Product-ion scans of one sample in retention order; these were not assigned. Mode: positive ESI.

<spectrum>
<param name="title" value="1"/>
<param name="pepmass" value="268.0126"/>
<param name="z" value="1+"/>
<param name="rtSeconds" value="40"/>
<mz>88.991 89.023 116.966 130.982 133.052 136.062 140.988 155.002 157.017 157.035 158.997 159.050 161.012 164.017 168.981 173.012 175.030 180.011 182.027 182.999 186.991 191.023 196.993 201.007 203.041 205.002 219.018 226.056 226.986 237.028 244.997 246.001 250.966 252.038 263.007 264.011</mz>
<intensity>0.08 0.09 0.16 0.49 0.11 0.20 0.07 0.45 0.08 0.08 0.16 0.07 0.08 0.22 0.09 0.77 0.16 0.63 0.14 0.18 0.50 0.11 0.12 0.46 0.09 0.25 0.68 0.14 0.09 0.19 0.77 0.07 0.12 0.06 1.00 0.09</intensity>
</spectrum>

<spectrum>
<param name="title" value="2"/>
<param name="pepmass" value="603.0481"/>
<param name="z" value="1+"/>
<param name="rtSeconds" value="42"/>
<mz>77.905 78.922 86.074 201.010 211.003 219.019 234.993 245.001 263.007 264.015 281.152 415.026</mz>
<intensity>0.06 0.06 0.05 0.36 0.06 0.52 0.06 0.35 1.00 0.08 0.25 0.32</intensity>
</spectrum>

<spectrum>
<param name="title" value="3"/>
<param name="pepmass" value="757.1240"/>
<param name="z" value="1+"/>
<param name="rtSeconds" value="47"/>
<mz>84.960 128.988 198.008 210.010 212.026 226.002 234.994 238.003 240.018 244.013 247.991 254.001 256.013 258.029 262.006 265.997 268.013 274.028 280.013 281.021 284.013 296.009 298.023 322.025 338.019 359.022 371.025 377.035 389.037 399.014 401.029 417.025 419.047 457.019 475.030 577.063</mz>
<intensity>0.14 0.09 0.19 0.09 0.09 0.37 0.12 0.23 0.40 0.28 0.22 0.10 0.50 0.27 0.11 0.61 0.25 0.11 1.00 0.10 0.15 0.16 0.61 0.21 0.14 0.16 0.10 0.09 0.11 0.19 0.25 0.16 0.11 0.49 0.22 0.21</intensity>
</spectrum>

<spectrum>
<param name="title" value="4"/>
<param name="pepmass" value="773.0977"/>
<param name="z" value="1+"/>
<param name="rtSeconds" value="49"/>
<mz>152.036 158.974 167.977 195.970 197.988 207.970 210.959 211.967 213.984 216.980 223.965 225.981 234.990 235.965 241.975 251.959 252.967 253.974 265.976 269.969 277.975 291.993 293.972 295.990 319.991 328.991 347.003 356.987 368.013 374.999 396.008 398.025 413.005 414.018 430.982 465.994</mz>
<intensity>0.22 0.32 0.20 0.85 0.17 0.27 0.21 0.21 0.18 0.31 0.40 0.57 0.82 0.41 0.60 0.53 1.00 0.53 0.25 0.31 0.74 0.18 0.17 0.37 0.22 0.22 0.40 0.23 0.22 0.32 0.17 0.26 0.83 0.38 0.24 0.32</intensity>
</spectrum>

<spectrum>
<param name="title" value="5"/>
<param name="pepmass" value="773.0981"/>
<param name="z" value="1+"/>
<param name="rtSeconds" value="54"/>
<mz>152.036 158.976 167.977 186.971 195.970 207.972 210.960 211.967 216.982 223.967 225.980 234.969 234.994 235.968 241.979 251.959 252.967 253.974 265.978 269.974 277.975 286.975 289.979 291.994 295.984 319.989 328.991 347.003 356.984 368.013 374.998 398.022 413.005 414.008 430.992 466.005</mz>
<intensity>0.31 0.49 0.33 0.14 1.00 0.33 0.36 0.33 0.24 0.34 0.61 0.15 0.99 0.53 0.65 0.61 0.99 0.68 0.15 0.40 0.73 0.22 0.24 0.25 0.47 0.13 0.13 0.45 0.19 0.35 0.34 0.30 0.89 0.50 0.28 0.39</intensity>
</spectrum>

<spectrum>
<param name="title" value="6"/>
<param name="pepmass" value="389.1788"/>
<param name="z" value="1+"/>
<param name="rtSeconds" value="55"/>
<mz>149.023 163.040 167.034 194.045 371.168 389.178</mz>
<intensity>0.80 0.03 0.08 0.15 0.10 1.00</intensity>
</spectrum>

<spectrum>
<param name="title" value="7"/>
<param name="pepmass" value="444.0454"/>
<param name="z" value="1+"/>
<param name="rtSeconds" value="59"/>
<mz>95.105 98.976 140.060 140.070 146.998 147.045 163.039 164.044 237.032 238.005 240.019 256.013 258.028 262.005 266.980 274.027 274.879 278.002 280.013 281.018 284.988 296.012 298.028 314.021 330.697 338.024 348.005 356.034</mz>
<intensity>0.04 0.08 0.04 0.22 0.04 0.05 1.00 0.05 0.05 0.07 0.46 0.46 0.39 0.06 0.06 0.10 0.04 0.08 0.62 0.05 0.14 0.20 0.28 0.15 0.05 0.17 0.04 0.09</intensity>
</spectrum>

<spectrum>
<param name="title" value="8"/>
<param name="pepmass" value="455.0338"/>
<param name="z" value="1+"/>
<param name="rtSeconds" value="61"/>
<mz>111.044 135.045 145.030 147.046 153.055 157.050 163.039 164.044 171.065 234.971 234.994 235.967 237.011 252.983 294.094 295.103</mz>
<intensity>0.17 0.05 0.05 0.11 0.14 0.29 0.64 0.08 1.00 0.06 0.07 0.05 0.08 0.08 0.76 0.05</intensity>
</spectrum>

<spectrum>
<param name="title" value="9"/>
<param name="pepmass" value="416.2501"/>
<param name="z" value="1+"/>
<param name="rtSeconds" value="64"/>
<mz>89.060 103.077 117.059 145.029 163.039 164.043 209.139 215.056 256.118 284.991 355.032 377.085</mz>
<intensity>0.04 0.19 0.05 0.05 1.00 0.07 0.79 0.17 0.07 0.18 0.05 0.46</intensity>
</spectrum>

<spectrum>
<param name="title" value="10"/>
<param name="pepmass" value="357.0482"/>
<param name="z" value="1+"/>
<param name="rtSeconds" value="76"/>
<mz>90.977 91.055 98.976 119.049 147.044 148.049 195.065 219.018 237.028 263.028 311.048 329.054</mz>
<intensity>0.04 0.04 0.05 0.16 1.00 0.11 0.04 0.41 0.57 0.04 0.13 0.32</intensity>
</spectrum>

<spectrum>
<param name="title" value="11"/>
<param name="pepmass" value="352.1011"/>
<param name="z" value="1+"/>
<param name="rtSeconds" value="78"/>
<mz>85.029 120.082 136.077 143.119 173.083 190.050 230.146 352.101</mz>
<intensity>0.06 0.36 0.07 0.08 0.08 0.25 0.08 1.00</intensity>
</spectrum>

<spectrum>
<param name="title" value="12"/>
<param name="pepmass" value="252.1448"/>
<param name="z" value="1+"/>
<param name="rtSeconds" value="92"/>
<mz>81.071 84.960 104.107 105.071 130.087 132.104 134.098 136.062 137.067 163.041 200.921 228.918 234.139</mz>
<intensity>0.04 0.05 0.48 0.10 0.08 0.08 0.07 1.00 0.04 0.04 0.08 0.09 0.30</intensity>
</spectrum>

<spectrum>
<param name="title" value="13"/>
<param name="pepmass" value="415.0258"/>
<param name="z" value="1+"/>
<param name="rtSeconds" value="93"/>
<mz>85.029 109.029 119.008 127.040 132.987 145.030 163.039 164.045 168.031 225.016 234.983 305.028</mz>
<intensity>0.07 0.06 0.12 0.09 0.43 0.09 1.00 0.07 0.08 0.06 0.13 0.06</intensity>
</spectrum>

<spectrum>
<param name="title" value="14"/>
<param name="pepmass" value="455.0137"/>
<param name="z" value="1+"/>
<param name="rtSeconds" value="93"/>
<mz>163.039 164.043 219.000 237.007 238.014 255.017 256.025 273.028 274.035 321.028 339.044</mz>
<intensity>0.63 0.06 0.14 0.82 0.11 1.00 0.14 0.69 0.05 0.16 0.12</intensity>
</spectrum>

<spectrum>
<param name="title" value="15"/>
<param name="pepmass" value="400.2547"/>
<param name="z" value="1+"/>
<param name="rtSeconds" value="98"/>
<mz>89.060 117.091 145.030 147.103 163.039 175.136 182.083 189.042 189.067 193.143 194.081 194.150 212.095 213.099 223.154 357.122</mz>
<intensity>0.29 0.46 0.05 0.10 0.67 0.05 0.05 0.13 0.05 1.00 0.25 0.10 0.12 0.04 0.26 0.05</intensity>
</spectrum>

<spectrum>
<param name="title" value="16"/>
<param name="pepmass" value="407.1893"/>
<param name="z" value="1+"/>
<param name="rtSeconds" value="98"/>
<mz>135.045 145.029 163.039 166.034 191.029 237.007 245.136 259.115 407.189</mz>
<intensity>0.04 0.05 0.27 0.01 0.03 0.06 0.10 0.04 1.00</intensity>
</spectrum>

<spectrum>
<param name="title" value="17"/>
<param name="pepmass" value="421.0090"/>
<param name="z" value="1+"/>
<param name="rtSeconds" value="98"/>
<mz>84.961 86.097 96.096 105.895 111.952 120.082 140.996 147.045 163.041 201.046 205.969 206.046 208.062 216.931 221.068 223.113 223.980 234.077 240.017 251.971 265.954 269.982 270.989 280.016 287.995 298.027 305.006 311.997 314.985 317.987 332.998 335.993 354.004 361.973 379.990</mz>
<intensity>0.05 0.05 0.05 0.04 0.04 0.30 0.05 0.05 0.21 0.04 0.11 0.28 0.08 0.05 0.08 0.09 0.09 0.10 0.32 0.46 0.06 1.00 0.06 0.06 0.09 0.08 0.06 0.10 0.10 0.25 0.08 0.39 0.32 0.34 0.24</intensity>
</spectrum>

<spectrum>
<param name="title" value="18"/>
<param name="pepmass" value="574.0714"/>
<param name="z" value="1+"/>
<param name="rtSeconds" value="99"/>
<mz>98.977 143.004 163.039 185.095 219.021 222.010 224.025 237.032 240.022 258.031 264.018 282.028 306.028 307.036 320.046 324.043 366.050 384.067 411.168 454.072 556.072</mz>
<intensity>0.07 0.05 1.00 0.05 0.23 0.07 0.06 0.20 0.30 0.06 0.73 0.56 0.43 0.08 0.06 0.07 0.53 0.22 0.06 0.20 0.20</intensity>
</spectrum>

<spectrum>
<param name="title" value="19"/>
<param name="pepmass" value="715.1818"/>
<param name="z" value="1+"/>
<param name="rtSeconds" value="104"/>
<mz>147.044 148.047 164.034 165.038 182.045 183.048</mz>
<intensity>0.68 0.06 1.00 0.08 0.51 0.05</intensity>
</spectrum>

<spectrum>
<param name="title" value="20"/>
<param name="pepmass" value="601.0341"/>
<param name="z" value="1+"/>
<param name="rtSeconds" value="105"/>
<mz>100.992 112.991 119.049 131.002 132.981 147.044 148.048 149.012 150.992 158.997 169.004 174.994 177.007 187.028 190.988 202.988 203.005 207.017 208.997 219.021 220.998 221.014 229.004 239.023 257.034 264.986 279.022 282.997 287.027 297.032 322.997 393.017 411.029 436.989 454.998 456.011</mz>
<intensity>0.06 0.08 0.13 0.19 0.08 1.00 0.11 0.13 0.23 0.21 0.07 0.05 0.22 0.08 0.05 0.06 0.04 0.10 0.08 0.04 0.05 0.15 0.04 0.28 0.11 0.29 0.05 0.12 0.05 0.07 0.07 0.07 0.05 0.12 0.37 0.06</intensity>
</spectrum>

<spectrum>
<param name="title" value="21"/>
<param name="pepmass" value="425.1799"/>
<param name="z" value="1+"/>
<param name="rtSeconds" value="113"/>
<mz>119.050 136.063 147.044 148.049 263.093 265.078 283.089 307.045 307.090 425.178</mz>
<intensity>0.04 0.01 0.36 0.03 0.05 0.03 0.05 0.02 0.06 1.00</intensity>
</spectrum>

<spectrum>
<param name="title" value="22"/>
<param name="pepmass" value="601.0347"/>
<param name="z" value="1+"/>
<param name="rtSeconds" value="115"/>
<mz>86.097 132.102 147.044 150.991 158.997 177.007 178.053 199.180 239.024 245.186 264.987 454.998</mz>
<intensity>1.00 0.05 0.31 0.06 0.05 0.05 0.06 0.04 0.05 0.57 0.06 0.09</intensity>
</spectrum>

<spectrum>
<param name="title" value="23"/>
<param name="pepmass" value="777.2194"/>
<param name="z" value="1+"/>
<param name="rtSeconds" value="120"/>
<mz>110.060 123.044 137.047 138.055 153.054 166.050 167.053 181.037 194.045 195.048 196.060 197.064 212.055 224.055 225.059 242.066</mz>
<intensity>0.05 0.05 0.05 0.05 0.06 0.90 0.08 0.13 1.00 0.10 0.60 0.06 0.34 0.91 0.12 0.18</intensity>
</spectrum>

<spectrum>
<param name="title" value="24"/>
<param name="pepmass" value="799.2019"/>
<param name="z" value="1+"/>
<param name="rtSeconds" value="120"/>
<mz>185.042 186.046 191.055 203.053 209.985 231.048 232.051 266.982 396.090 426.101 427.104</mz>
<intensity>0.85 0.06 0.14 0.19 0.05 0.52 0.04 0.04 0.14 1.00 0.20</intensity>
</spectrum>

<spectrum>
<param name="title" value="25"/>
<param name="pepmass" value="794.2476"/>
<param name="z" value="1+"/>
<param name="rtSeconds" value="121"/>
<mz>153.054 166.050 181.037 194.045 196.060 197.064 212.055 224.055 225.059 242.066 243.069</mz>
<intensity>0.05 0.18 0.11 0.20 0.64 0.06 0.11 1.00 0.13 0.49 0.06</intensity>
</spectrum>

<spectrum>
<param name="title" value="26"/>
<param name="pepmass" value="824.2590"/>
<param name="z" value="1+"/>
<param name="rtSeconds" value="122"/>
<mz>153.054 181.037 196.060 197.064 224.056 225.059 242.066 243.069</mz>
<intensity>0.04 0.10 0.58 0.05 1.00 0.13 0.57 0.06</intensity>
</spectrum>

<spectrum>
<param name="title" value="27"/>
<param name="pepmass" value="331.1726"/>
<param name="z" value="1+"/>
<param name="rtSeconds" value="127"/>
<mz>84.960 102.970 169.084 185.043 194.013 198.007 209.000 212.026 224.023 227.010 236.003 240.018 242.034 250.002 251.006 258.033 263.999 267.986 268.013 269.016 286.023 304.034 331.172</mz>
<intensity>0.23 0.05 0.02 0.02 0.03 0.05 0.11 0.03 0.11 0.08 0.04 0.05 0.03 0.21 0.02 0.04 0.02 0.02 0.43 0.04 0.15 0.02 1.00</intensity>
</spectrum>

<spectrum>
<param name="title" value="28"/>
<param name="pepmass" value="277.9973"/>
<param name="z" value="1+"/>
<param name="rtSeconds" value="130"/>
<mz>84.960 86.097 102.970 120.981 137.098 149.026</mz>
<intensity>1.00 0.21 0.22 0.10 0.04 0.04</intensity>
</spectrum>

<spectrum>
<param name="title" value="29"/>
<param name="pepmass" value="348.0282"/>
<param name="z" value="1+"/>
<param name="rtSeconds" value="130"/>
<mz>113.965 123.045 128.965 151.980 162.009 164.037 169.124 169.992 181.990 183.992 209.985 210.988 212.001 212.985 221.985 225.980 230.998 237.980 239.996 241.001 243.977 250.006 255.990 256.998 265.975 268.017 283.989 285.989 307.000 308.003 325.012 327.018</mz>
<intensity>0.07 0.07 0.06 0.19 0.06 0.07 0.06 0.06 0.49 0.05 1.00 0.12 0.22 0.12 0.23 0.10 0.07 0.29 0.43 0.05 0.05 0.08 0.50 0.09 0.43 0.09 0.10 0.14 0.25 0.04 0.15 0.06</intensity>
</spectrum>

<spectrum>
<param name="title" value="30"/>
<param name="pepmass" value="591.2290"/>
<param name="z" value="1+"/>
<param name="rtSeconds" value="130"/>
<mz>98.976 145.063 155.083 185.044 202.063 203.056 231.047 232.072 248.128 261.085 266.138 267.094 267.120 268.128 279.093 282.117 337.128 365.163 381.125 389.161 429.173 430.176 431.190 444.179 445.190 573.222 574.230</mz>
<intensity>0.08 0.08 0.09 0.08 0.10 0.15 0.10 0.05 0.33 0.11 0.56 0.04 1.00 0.15 0.06 0.05 0.08 0.06 0.26 0.08 0.69 0.13 0.06 0.17 0.06 0.23 0.08</intensity>
</spectrum>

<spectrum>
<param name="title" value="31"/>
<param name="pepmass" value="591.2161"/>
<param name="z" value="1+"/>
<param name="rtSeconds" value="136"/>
<mz>85.029 129.056 175.039 219.063 232.071 267.093 267.120 268.123 269.045 299.054 323.054 327.050 351.111 365.120 395.077 413.087 429.174 430.176 431.186 591.209</mz>
<intensity>0.16 0.05 0.07 0.05 0.26 0.05 1.00 0.11 0.06 0.24 0.06 0.08 0.15 0.14 0.05 0.06 0.56 0.14 0.05 0.77</intensity>
</spectrum>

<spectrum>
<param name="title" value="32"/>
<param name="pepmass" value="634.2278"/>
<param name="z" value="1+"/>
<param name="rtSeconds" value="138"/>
<mz>93.034 121.066 149.062 153.093 160.078 177.055 181.089 198.056 209.081 210.088 216.064 246.053 473.142 474.152</mz>
<intensity>0.05 0.13 0.35 0.12 0.04 0.29 0.26 0.12 1.00 0.15 0.27 0.10 0.71 0.14</intensity>
</spectrum>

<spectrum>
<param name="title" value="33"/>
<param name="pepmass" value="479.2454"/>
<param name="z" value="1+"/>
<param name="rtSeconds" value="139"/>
<mz>93.034 106.041 121.065 125.060 140.068 149.060 153.091 177.055 181.086 209.081 210.085 479.246</mz>
<intensity>0.13 0.07 0.13 0.07 0.16 0.40 0.13 0.34 0.27 1.00 0.10 0.07</intensity>
</spectrum>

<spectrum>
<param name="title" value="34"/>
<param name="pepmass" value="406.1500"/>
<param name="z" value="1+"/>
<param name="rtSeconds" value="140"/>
<mz>85.029 123.044 138.055 166.050 167.053 194.045 195.050 244.097</mz>
<intensity>0.10 0.05 0.04 1.00 0.21 0.15 0.05 0.04</intensity>
</spectrum>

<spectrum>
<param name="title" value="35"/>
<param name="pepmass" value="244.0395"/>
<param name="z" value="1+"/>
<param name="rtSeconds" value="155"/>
<mz>86.097 166.052 167.109 179.999 198.007 199.010 216.018</mz>
<intensity>0.07 0.09 0.04 0.25 1.00 0.08 0.15</intensity>
</spectrum>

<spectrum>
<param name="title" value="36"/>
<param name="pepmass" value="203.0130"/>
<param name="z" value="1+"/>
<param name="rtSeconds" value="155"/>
<mz>84.960 118.023 127.028 139.982 141.026 147.117 150.031 159.037 198.007</mz>
<intensity>0.06 0.06 0.12 0.11 0.52 0.05 1.00 0.08 0.05</intensity>
</spectrum>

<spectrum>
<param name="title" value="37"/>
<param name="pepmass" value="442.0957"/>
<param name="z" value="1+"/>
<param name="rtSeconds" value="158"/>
<mz>85.029 86.096 119.035 140.068 161.098 176.033 185.045 192.029 442.094</mz>
<intensity>0.04 0.13 0.04 1.00 0.09 0.06 0.10 0.12 0.18</intensity>
</spectrum>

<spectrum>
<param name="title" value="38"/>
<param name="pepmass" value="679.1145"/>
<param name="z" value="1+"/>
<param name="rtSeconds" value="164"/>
<mz>367.020 375.044 385.023 386.027 387.044 389.017 390.029 395.007 401.027 403.034 404.037 405.048 407.027 413.018 414.022 421.044 431.028 432.032 441.056 451.041 469.043 487.054 488.059 651.120</mz>
<intensity>0.07 0.04 0.58 0.10 0.06 0.20 0.05 0.13 0.04 1.00 0.23 0.04 0.07 0.37 0.08 0.14 0.41 0.10 0.04 0.05 0.17 0.50 0.13 0.08</intensity>
</spectrum>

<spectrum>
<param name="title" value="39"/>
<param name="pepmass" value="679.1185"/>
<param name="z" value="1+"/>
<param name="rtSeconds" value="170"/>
<mz>89.060 385.023 386.027 389.017 395.014 401.016 403.034 404.038 407.035 413.018 414.028 421.044 431.029 441.057 469.044 470.052 487.055 488.065 651.134</mz>
<intensity>0.07 0.49 0.12 0.15 0.10 0.14 1.00 0.18 0.07 0.25 0.07 0.11 0.28 0.07 0.16 0.05 0.33 0.07 0.07</intensity>
</spectrum>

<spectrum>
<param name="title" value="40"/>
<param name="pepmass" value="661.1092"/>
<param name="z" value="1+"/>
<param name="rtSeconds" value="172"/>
<mz>177.055 367.020 385.023 386.027 389.019 390.030 395.007 401.025 403.034 404.038 407.036 413.018 414.022 421.042 431.029 432.032 451.044 469.045 470.052 487.055 488.059 505.076 633.124</mz>
<intensity>0.26 0.09 0.65 0.14 0.40 0.09 0.35 0.08 1.00 0.25 0.12 0.69 0.16 0.13 0.69 0.19 0.07 0.18 0.04 0.54 0.14 0.08 0.09</intensity>
</spectrum>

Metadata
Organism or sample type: Zea mays with Bacillus subtilis
MS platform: Q-Exactive
Preparation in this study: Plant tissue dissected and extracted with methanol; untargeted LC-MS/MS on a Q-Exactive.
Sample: extract: methanol; treatment: Bacillus subtilis inoculation; material: corn plant tissue
Study: Corn-Bacillus Interaction V
Keywords: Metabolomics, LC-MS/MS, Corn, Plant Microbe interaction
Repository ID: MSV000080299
